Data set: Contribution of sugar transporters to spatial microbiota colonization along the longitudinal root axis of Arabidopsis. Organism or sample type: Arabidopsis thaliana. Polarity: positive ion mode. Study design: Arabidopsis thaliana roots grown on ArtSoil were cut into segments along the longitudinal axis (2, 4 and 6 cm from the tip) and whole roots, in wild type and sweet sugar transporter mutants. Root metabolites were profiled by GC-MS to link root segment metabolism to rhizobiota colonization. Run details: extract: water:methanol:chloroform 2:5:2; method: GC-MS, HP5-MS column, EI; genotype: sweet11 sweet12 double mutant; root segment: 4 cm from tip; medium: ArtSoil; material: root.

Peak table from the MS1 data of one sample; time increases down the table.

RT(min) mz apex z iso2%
13.27 186.0 5.7e3 - -
13.28 174.1 3.6e3 - -
13.31 475.0 1.7e3 1 -
13.31 221.0 5.2e3 - -
13.31 401.0 2.2e3 1 -
13.31 355.0 2.2e3 - -
13.31 340.9 2.0e3 1 -
13.37 272.2 2.0e3 1 -
13.37 146.0 1.5e3 - -
13.37 271.2 5.7e3 - -
13.37 83.0 1.6e3 - -
13.38 279.0 2.0e3 1 -
13.38 295.0 8.4e3 1 13
13.41 205.0 3.1e3 - -
13.42 217.0 3.0e3 - -
13.43 161.1 4.6e3 1 -
13.43 101.0 3.6e3 - -
13.43 88.0 1.9e3 - -
13.43 116.0 1.0e4 - -
13.43 103.0 5.2e3 - -
13.43 87.0 1.8e3 - -
13.43 345.1 1.5e3 - -
13.49 259.1 5.8e3 1 16
13.49 231.1 3.8e3 - -
13.49 349.1 4.7e3 1 19
13.50 84.0 4.7e3 - -
13.50 242.1 2.0e3 - -
13.50 111.0 1.5e3 - -
13.50 198.0 2.7e3 - -
13.50 213.1 2.4e3 - -
13.50 185.0 1.8e3 - -
13.50 226.0 1.6e3 - -
13.51 341.1 1.1e4 1 17
13.51 214.0 2.4e3 - -
13.51 141.0 2.2e3 - -
13.51 174.0 2.0e3 - -
13.51 99.1 5.2e3 - -
13.51 355.0 1.9e3 - -
13.51 215.0 1.5e3 - -
13.51 270.0 1.7e3 - -
13.52 307.1 7.1e3 1 18
13.52 103.1 1.2e4 1 -
13.52 394.2 7.8e3 1 21
13.52 117.0 6.9e3 - -
13.52 319.1 6.8e3 1 22
13.52 293.1 5.1e3 - -
13.52 335.1 3.3e3 - -
13.52 277.1 2.2e3 - -
13.52 511.2 1.8e3 1 -
13.52 189.0 6.4e3 - -
13.52 334.1 5.9e3 - -
13.52 305.0 3.1e3 - -
13.52 393.1 3.1e3 - -
13.52 294.1 2.6e3 - -
13.52 306.1 2.0e3 - -
13.52 322.1 1.9e3 - -
13.53 315.1 5.3e3 1 -
13.53 256.0 2.0e3 - -
13.53 370.1 3.3e3 1 18
13.53 387.1 2.2e3 1 -
13.53 241.0 1.6e3 - -
13.53 373.0 1.6e3 1 -
13.53 445.1 3.4e3 1 25
13.53 328.1 2.0e3 - -
13.56 173.0 5.0e3 - -
13.56 70.0 2.2e3 - -
13.56 87.0 1.9e3 - -
13.56 162.0 1.6e3 - -
13.56 301.1 1.3e4 1 20
13.56 273.1 1.1e4 1 13
13.56 130.0 1.1e4 - -
13.56 116.0 1.1e4 - -
13.56 142.0 1.0e4 - -
13.56 115.0 9.8e3 - -
13.56 188.1 8.9e3 - -
13.56 132.0 8.3e3 - -
13.56 216.1 7.7e3 - -
13.56 344.2 7.5e3 - -
13.56 228.1 7.1e3 - -
13.56 83.0 6.0e3 - -
13.56 140.0 6.0e3 - -
13.56 154.1 5.9e3 - -
13.56 84.0 5.5e3 - -
13.56 172.1 4.5e3 - -
13.56 112.0 4.4e3 - -
13.56 61.0 3.6e3 - -
13.56 202.1 2.5e3 - -
13.56 98.0 2.4e3 - -
13.56 214.0 2.3e3 - -
13.56 153.1 2.1e3 - -
13.56 183.0 2.1e3 - -
13.56 118.0 1.9e3 - -
13.56 90.0 1.9e3 - -
13.56 160.0 1.8e3 - -
13.56 186.0 1.8e3 - -
13.56 204.1 1.3e4 - -
13.56 230.1 1.3e4 - -
13.56 362.2 1.0e4 1 18
13.56 72.1 8.1e3 - -
13.56 244.1 6.8e3 - -
